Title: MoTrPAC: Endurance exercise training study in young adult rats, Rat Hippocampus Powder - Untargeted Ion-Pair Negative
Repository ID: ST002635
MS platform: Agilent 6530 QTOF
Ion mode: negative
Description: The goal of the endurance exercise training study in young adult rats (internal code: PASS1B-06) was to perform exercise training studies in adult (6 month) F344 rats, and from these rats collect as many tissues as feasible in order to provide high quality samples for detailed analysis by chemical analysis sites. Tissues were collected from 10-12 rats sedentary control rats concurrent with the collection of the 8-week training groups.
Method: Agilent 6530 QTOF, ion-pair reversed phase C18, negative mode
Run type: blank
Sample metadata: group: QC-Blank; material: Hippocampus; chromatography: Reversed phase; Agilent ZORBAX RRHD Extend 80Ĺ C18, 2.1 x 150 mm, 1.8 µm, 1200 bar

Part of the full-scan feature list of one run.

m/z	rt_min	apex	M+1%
509.015	13.23	9.2e2	-
929.043	13.23	9.0e2	-
625.027	13.25	1.8e3	-
554.009	13.25	1.7e3	-
731.031	13.25	1.6e3	-
656.047	13.25	1.4e3	-
815.052	13.25	1.3e3	-
712.028	13.25	1.1e3	-
810.028	13.25	9.0e2	-
784.065	13.25	7.7e2	-
794.045	13.25	7.3e2	-
711.048	13.26	2.0e3	-
619.033	13.26	2.0e3	-
737.035	13.26	1.8e3	-
599.027	13.26	1.7e3	-
561.025	13.26	1.5e3	-
668.037	13.26	1.5e3	-
575.018	13.26	1.0e3	-
606.034	13.26	9.1e2	-
782.055	13.26	8.9e2	-
600.022	13.26	8.7e2	-
917.055	13.26	8.6e2	-
953.045	13.28	1.6e3	-
585.025	13.28	1.5e3	-
851.062	13.28	1.4e3	-
807.049	13.28	1.4e3	-
907.038	13.28	1.2e3	-
875.044	13.28	1.1e3	-
804.039	13.28	1.0e3	-
885.037	13.28	9.9e2	-
750.047	13.28	9.5e2	-
764.048	13.28	8.3e2	-
726.046	13.28	8.3e2	-
629.030	13.30	1.9e3	-
783.053	13.30	1.7e3	-
819.034	13.30	1.6e3	-
809.048	13.30	1.6e3	-
720.041	13.30	1.3e3	-
664.044	13.30	1.3e3	-
680.055	13.30	1.0e3	-
